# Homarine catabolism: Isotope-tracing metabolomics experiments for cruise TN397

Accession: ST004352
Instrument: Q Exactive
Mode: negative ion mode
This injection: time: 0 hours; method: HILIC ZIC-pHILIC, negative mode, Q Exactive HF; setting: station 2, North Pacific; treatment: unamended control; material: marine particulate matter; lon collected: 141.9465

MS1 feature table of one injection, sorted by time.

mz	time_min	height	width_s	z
84.0273	8.12	5.5e4	6	-
85.0397	8.14	6.3e4	9	-
101.0346	8.14	5.7e4	82	-
61.0360	8.15	1.5e5	40	-
174.9062	8.15	9.0e4	68	-
165.0188	8.15	5.9e4	47	-
158.8444	8.15	5.5e4	12	-
152.9951	8.18	2.3e5	12	-
160.8423	8.18	1.2e5	38	-
92.0325	8.18	8.5e4	26	-
214.0802	8.18	7.1e4	46	-
216.0893	8.18	6.8e4	8	-
162.0778	8.18	6.1e4	9	-
188.0573	8.18	4.2e4	7	-
176.9042	8.20	8.9e4	15	-
91.0389	8.22	6.5e4	23	-
76.9869	8.23	3.5e5	4	-
94.9127	8.23	1.1e5	34	-
73.0158	8.25	8.9e4	34	-
253.8838	8.25	8.3e4	31	-
188.0931	8.25	5.3e4	18	-
330.8619	8.26	8.4e4	29	-
218.8961	8.26	7.9e4	11	-
213.0738	8.26	6.8e4	7	-
256.8792	8.26	6.1e4	10	-
61.0430	8.26	5.9e4	7	-
114.9353	8.28	5.2e4	10	-
138.0300	8.29	6.2e4	6	-
284.2681	8.29	5.9e4	29	-
120.0194	8.31	5.5e4	8	-
185.0827	8.32	5.7e4	14	-
110.0237	8.32	4.6e4	17	-
78.9657	8.34	7.0e4	9	-
100.9846	8.35	1.2e5	26	-
123.0666	8.35	6.1e4	8	-
158.0465	8.35	5.5e4	7	-
94.0400	8.35	5.1e4	10	-
61.0267	8.39	9.1e4	17	-
332.8599	8.39	7.9e4	27	-
356.8761	8.39	4.0e4	11	-
122.0350	8.40	3.0e5	12	-
213.0888	8.40	6.6e4	6	-
183.0672	8.40	5.7e4	8	-
156.0559	8.40	5.4e4	5	-
151.0618	8.40	5.0e4	8	-
115.0291	8.40	4.1e4	11	-
95.9750	8.42	8.7e4	53	-
200.0938	8.42	4.9e4	8	-
116.9275	8.43	9.1e4	15	-
218.8961	8.43	4.1e4	6	-
142.0402	8.43	4.1e4	5	-
91.0210	8.45	2.1e5	31	-
172.9574	8.45	2.0e5	20	-
74.9927	8.45	2.0e5	63	-
61.0270	8.45	1.1e5	34	-
117.0910	8.45	5.5e4	10	-
61.0107	8.45	4.6e4	10	-
255.8819	8.46	9.7e4	28	-
61.0361	8.46	8.8e4	36	-
235.1214	8.46	4.9e4	17	-
154.9467	8.48	5.5e4	25	-
96.9764	8.49	4.6e5	279	-
105.0183	8.49	7.1e4	19	-
134.9597	8.49	4.6e4	20	-
152.9951	8.51	4.2e4	7	-
116.9275	8.52	1.3e5	10	-
412.1481	8.52	6.7e4	18	-
114.9353	8.52	6.0e4	15	-
82.9598	8.52	5.7e4	34	-
232.9501	8.52	5.0e4	20	-
130.0401	8.54	4.3e5	14	-
123.0554	8.54	3.7e5	19	-
108.0193	8.54	3.5e5	17	-
124.0507	8.54	3.4e5	111	-
97.0396	8.54	2.9e5	46	-
162.0666	8.54	2.8e5	17	-
138.0664	8.54	2.5e5	18	-
134.0714	8.54	2.1e5	6	-
135.0668	8.54	2.0e5	6	-
160.0621	8.54	1.9e5	5	-
136.0395	8.54	1.5e5	14	-
161.0825	8.54	1.4e5	6	-
160.0509	8.54	1.2e5	13	-
94.0399	8.54	1.2e5	4	-
114.0187	8.54	1.2e5	24	-
152.0458	8.54	1.2e5	37	-
187.0620	8.54	1.1e5	15	-
137.0459	8.54	1.1e5	7	-
98.0349	8.54	1.0e5	18	-
150.0300	8.54	9.4e4	7	-
158.0464	8.54	9.2e4	16	-
84.0273	8.54	9.0e4	20	-
117.0191	8.54	7.8e4	18	-
164.0823	8.54	7.4e4	25	-
139.0505	8.54	7.2e4	18	-
239.1062	8.54	7.1e4	11	-
141.0006	8.54	7.1e4	26	-
93.0196	8.54	6.7e4	18	-
146.0545	8.54	6.5e4	19	-
147.0303	8.54	6.3e4	14	-
156.0560	8.54	6.1e4	27	-
158.0716	8.54	6.1e4	7	-
203.0935	8.54	5.6e4	10	-
165.0409	8.54	4.8e4	12	-
141.0297	8.54	4.1e4	10	-
98.9657	8.57	4.7e5	6	-
116.0707	8.57	2.2e5	30	-
61.0019	8.57	1.6e5	5	-
96.0080	8.57	9.9e4	19	-
92.0325	8.57	8.7e4	6	-
119.0605	8.57	7.2e4	25	-
210.0784	8.57	5.2e4	16	-
122.0713	8.57	4.3e4	28	-
115.0503	8.57	4.2e4	7	-
136.8907	8.58	8.5e4	6	-
119.0353	8.58	5.9e4	6	-
243.1001	8.58	4.1e4	8	-
120.0193	8.60	6.8e4	35	-
135.9701	8.60	6.0e4	54	-
154.0866	8.60	5.7e4	34	-
61.0174	8.63	4.5e5	5	-
112.0396	8.63	9.1e4	13	-
110.0237	8.63	5.6e4	10	-
85.0396	8.63	4.9e4	35	-
151.0506	8.63	4.8e4	16	-
84.0192	8.65	2.1e5	17	-
140.0457	8.65	1.1e5	20	-
138.0300	8.65	7.6e4	18	-
214.0807	8.65	7.1e4	42	-
95.0604	8.65	6.4e4	30	-
68.0243	8.65	5.7e4	18	-
112.0142	8.65	5.5e4	57	-
146.0453	8.65	4.4e4	20	-
90.9702	8.66	1.3e5	85	-
61.0367	8.66	7.0e4	14	-
126.0300	8.68	4.6e4	36	-
180.0522	8.72	4.3e5	13	-
132.8669	8.72	7.5e4	29	-
300.0094	8.72	6.5e4	20	-
129.0548	8.72	5.3e4	34	-
186.0435	8.72	5.1e4	7	-
136.8907	8.74	1.5e5	58	-
213.0895	8.74	6.5e4	11	-
239.1403	8.74	4.2e4	7	-
242.0783	8.77	7.2e4	13	-
169.8334	8.79	7.5e4	15	-
258.0566	8.79	6.5e4	18	-
248.7664	8.79	5.5e4	13	-
94.9307	8.79	4.8e4	14	-
215.0096	8.79	4.5e4	74	-
216.0291	8.79	4.3e4	8	-
178.0364	8.80	1.5e5	15	-
134.8937	8.82	4.3e5	74	-
135.8939	8.82	5.0e4	53	-
256.0596	8.83	1.5e5	27	-
170.9963	8.83	8.1e4	42	-
182.9296	8.83	5.5e4	16	-
302.0073	8.83	5.2e4	13	-
107.0371	8.83	4.7e4	9	-
171.1386	8.83	4.0e4	9	-
167.8361	8.85	6.5e4	25	-
407.1565	8.85	5.5e4	19	-
167.0126	8.86	1.7e5	44	-
91.0210	8.86	1.4e5	40	-
328.1691	8.86	6.3e4	17	-
108.0555	8.88	1.4e5	4	-
94.0400	8.88	8.5e4	10	-
134.8643	8.88	5.3e4	41	-
137.0348	8.89	1.1e5	70	-
101.0233	8.89	8.9e4	22	-
139.0505	8.89	6.8e4	19	-
176.0227	8.89	4.1e4	7	-
122.0350	8.91	4.2e5	6	-
148.0508	8.91	4.1e5	6	1
171.0670	8.91	3.5e5	6	-
147.0668	8.91	3.5e5	6	-
157.0512	8.91	3.4e5	6	-
159.0669	8.91	3.1e5	6	-
175.0614	8.91	3.1e5	15	1
90.0087	8.91	2.9e5	6	-
135.0667	8.91	2.8e5	5	-
200.0938	8.91	2.1e5	6	-
179.0569	8.91	1.9e5	5	-
189.0777	8.91	1.8e5	6	-
172.0623	8.91	1.8e5	6	-
149.0459	8.91	1.7e5	9	-
146.0715	8.91	1.7e5	6	-
177.0776	8.91	1.7e5	6	-
202.0731	8.91	1.7e5	6	-
160.0622	8.91	1.4e5	6	-
144.0559	8.91	1.4e5	6	-
119.0241	8.91	1.4e5	6	-
225.0893	8.91	1.3e5	8	-
174.0778	8.91	1.2e5	6	-
264.9685	8.91	1.2e5	4	-
161.0460	8.91	1.2e5	8	-
184.0623	8.91	1.1e5	6	-
146.0352	8.91	1.0e5	6	-
151.0617	8.91	9.4e4	6	-
178.0616	8.91	8.9e4	13	-
218.1043	8.91	8.9e4	4	-
185.0826	8.91	8.8e4	6	-
164.0458	8.91	8.5e4	6	-
148.0621	8.91	7.9e4	8	-
201.0890	8.91	7.5e4	5	-
254.1163	8.91	7.4e4	4	-
230.1047	8.91	7.3e4	4	-
174.0666	8.91	7.1e4	5	-
166.0616	8.91	7.1e4	14	-
215.1049	8.91	6.4e4	4	-
239.1058	8.91	6.3e4	13	-
193.0728	8.91	6.2e4	17	-
228.0888	8.91	6.1e4	4	-
203.0935	8.91	6.0e4	5	-
164.0822	8.91	5.8e4	5	-
139.0616	8.91	5.4e4	5	-
154.0614	8.91	5.1e4	12	-
151.0505	8.91	5.1e4	6	-
210.0784	8.91	5.0e4	5	-
123.0303	8.91	4.8e4	16	-
164.0571	8.91	4.3e4	6	-
211.0736	8.91	4.1e4	4	-
163.0618	8.92	4.2e5	9	-
130.0401	8.92	4.2e5	5	-
186.0780	8.92	2.3e5	6	-
173.0826	8.92	1.5e5	6	-
133.0398	8.92	1.3e5	5	-
216.0890	8.92	1.1e5	8	-
198.0782	8.92	1.1e5	6	-
162.0778	8.92	1.0e5	12	-
201.0779	8.92	9.9e4	6	-
173.0461	8.92	9.6e4	8	-
190.0730	8.92	9.6e4	11	-
165.0775	8.92	9.1e4	7	-
213.0891	8.92	9.0e4	4	-
158.0465	8.92	8.5e4	7	-
117.0195	8.92	8.2e4	6	-
176.0573	8.92	7.5e4	5	-
123.0190	8.92	7.4e4	32	-
188.0932	8.92	7.3e4	6	-
243.1001	8.92	6.1e4	4	-
183.0672	8.92	6.1e4	16	-
110.0237	8.92	5.8e4	27	-
123.0667	8.92	5.4e4	32	-
87.0188	8.92	5.2e4	18	-
191.0568	8.92	5.0e4	29	-
74.9608	8.92	4.9e4	51	-
143.0354	8.92	4.5e4	5	-
199.0735	8.92	4.5e4	5	-
200.0576	8.92	4.3e4	5	-
138.8745	8.94	5.7e4	42	-
183.9511	8.94	5.3e4	14	-
147.0300	8.94	4.7e4	15	-
154.9467	8.94	4.2e4	25	-
160.0973	8.95	6.6e4	17	-
130.9563	8.97	4.4e5	14	-
270.1118	8.97	1.2e5	14	-
129.0297	8.97	4.8e4	56	-
96.9208	8.97	4.6e4	16	-
284.2680	8.97	4.6e4	9	-
186.0183	8.98	1.1e5	11	-
61.0044	8.98	7.2e4	17	-
247.0608	8.98	7.0e4	17	-
133.0146	9.00	5.4e4	15	-
61.0037	9.02	1.2e5	24	-
174.0667	9.02	6.8e4	7	-
245.0861	9.02	6.6e4	19	-
95.0604	9.02	4.3e4	5	-
130.9564	9.03	3.2e5	27	-
132.9534	9.03	1.5e5	25	-
272.1088	9.03	4.6e4	14	-
157.9075	9.05	1.2e5	43	-
188.0155	9.05	4.2e4	8	-
78.9657	9.06	4.6e4	24	-
257.9393	9.08	2.3e5	8	-
209.9339	9.08	1.1e5	29	-
61.0360	9.08	8.2e4	25	-
136.8766	9.08	5.9e4	38	-
259.9364	9.09	6.9e4	36	-
61.0272	9.09	6.5e4	19	-
211.0379	9.09	4.8e4	11	-
480.9099	9.11	4.1e4	16	-
210.9315	9.12	3.6e5	42	-
155.9104	9.12	1.7e5	39	-
286.9122	9.12	1.4e5	38	-
312.9087	9.12	7.5e4	12	-
288.9092	9.12	6.3e4	32	-
128.8912	9.14	4.5e5	16	-
92.9269	9.14	4.4e5	25	-
258.0987	9.14	6.3e4	16	-
194.0585	9.14	5.7e4	13	-
94.9240	9.15	3.5e5	23	-
154.0172	9.15	2.8e5	31	-
61.0174	9.17	3.9e5	5	-
76.9869	9.17	2.2e5	6	-
186.0434	9.17	7.1e4	29	-
253.0932	9.17	5.9e4	15	-
119.0354	9.17	5.4e4	12	-
289.0700	9.18	3.1e5	12	1
332.9164	9.18	5.7e4	26	-
258.9212	9.18	4.1e4	31	-
135.0667	9.20	1.4e5	11	-
94.9560	9.20	5.1e4	31	-
61.0367	9.20	4.9e4	10	-
204.0888	9.20	4.7e4	20	-
174.0248	9.20	4.1e4	26	-
179.0569	9.22	9.5e4	14	-
93.0277	9.22	5.1e4	7	-
143.0454	9.22	4.6e4	30	-
180.0661	9.23	5.1e4	18	-
73.0158	9.23	4.9e4	6	-
330.9194	9.25	1.0e5	32	-
196.0647	9.26	1.8e5	92	-
160.0621	9.28	1.1e5	16	-
96.9209	9.28	6.8e4	12	-
178.0617	9.28	6.4e4	9	-
259.1304	9.28	6.0e4	29	-
126.0299	9.28	5.6e4	16	-
199.0735	9.28	5.3e4	13	-
178.0729	9.28	5.3e4	10	-
76.9869	9.31	2.7e5	4	-
248.0541	9.31	2.5e5	102	-
412.1481	9.31	1.4e5	18	-
68.0243	9.31	4.4e4	7	-
122.0350	9.33	4.1e5	17	-
94.9240	9.33	4.1e5	100	-
146.0715	9.33	1.4e5	10	-
133.0591	9.33	8.7e4	6	-
216.0889	9.33	8.3e4	7	-
213.0891	9.33	8.1e4	8	-
183.0671	9.33	6.5e4	14	-
188.0575	9.33	6.4e4	13	-
146.0545	9.33	6.2e4	22	-
210.0783	9.33	6.1e4	14	-
115.0292	9.33	5.9e4	8	-
77.9685	9.33	4.9e4	23	-
228.0888	9.33	4.9e4	23	-
155.0356	9.33	4.8e4	11	-
147.0300	9.33	4.7e4	16	-
185.9491	9.33	4.5e4	47	-
191.0934	9.33	4.4e4	11	-
201.0888	9.33	4.1e4	12	-
156.0559	9.34	6.9e4	9	-
93.0447	9.34	4.8e4	34	-
61.0008	9.43	2.5e5	11	-
182.0930	9.43	5.3e4	12	-
82.0399	9.45	3.1e5	26	-
89.0134	9.45	1.5e5	18	-
116.0011	9.45	4.2e4	13	-
61.0173	9.46	3.3e5	4	-
119.0605	9.46	4.2e4	15	-
96.9210	9.52	9.0e4	16	-
61.0007	9.54	2.3e5	11	-
156.0046	9.55	1.1e5	31	-
115.0754	9.57	1.2e5	35	-
198.9539	9.57	4.2e4	40	-
108.9187	9.57	4.1e4	20	-
114.0550	9.59	1.3e5	11	-
152.9951	9.60	2.5e5	12	-
232.9247	9.60	8.4e4	37	-
96.9209	9.60	7.6e4	6	-
80.9157	9.62	4.3e5	17	-
156.9970	9.62	1.4e5	47	-
61.0008	9.69	2.2e5	29	-
99.0187	9.71	1.1e5	6	-
93.0277	9.71	4.4e4	6	-
318.0614	9.72	8.2e4	12	-
61.0041	9.72	4.3e4	19	-
61.0166	9.75	3.5e5	8	-
61.0175	9.75	1.6e5	6	-
61.0038	9.75	6.7e4	19	-
282.0846	9.75	6.3e4	17	-
61.0046	9.79	4.9e4	16	-
61.0362	9.79	4.6e4	27	-
99.0188	9.83	1.1e5	8	-
96.9210	9.83	6.4e4	24	-
187.0972	9.83	4.5e4	16	-
150.0552	9.83	4.2e4	10	-
89.9686	9.85	2.8e5	23	-
144.8688	9.85	6.5e4	48	-
61.0166	9.88	2.5e5	10	-
450.1404	9.91	4.2e5	16	1
80.9157	9.91	3.2e5	28	-
414.1635	9.91	2.2e5	17	-
122.0350	9.94	2.2e5	13	-
76.9869	9.94	1.9e5	4	-
99.0188	9.94	1.1e5	10	-
412.1480	9.96	8.5e4	17	-
93.0196	9.97	4.3e4	42	-
415.1669	9.97	4.1e4	20	-
105.0182	10.00	1.1e5	13	-
98.0349	10.00	4.1e4	34	-
109.0397	10.03	4.4e5	16	-
80.0243	10.03	1.2e5	5	-
172.0278	10.03	1.1e5	5	-
135.0667	10.03	6.3e4	13	-
138.0300	10.03	6.1e4	5	-
149.0451	10.05	1.1e5	13	-
143.0454	10.05	1.1e5	12	-
289.0700	10.06	3.0e5	13	1
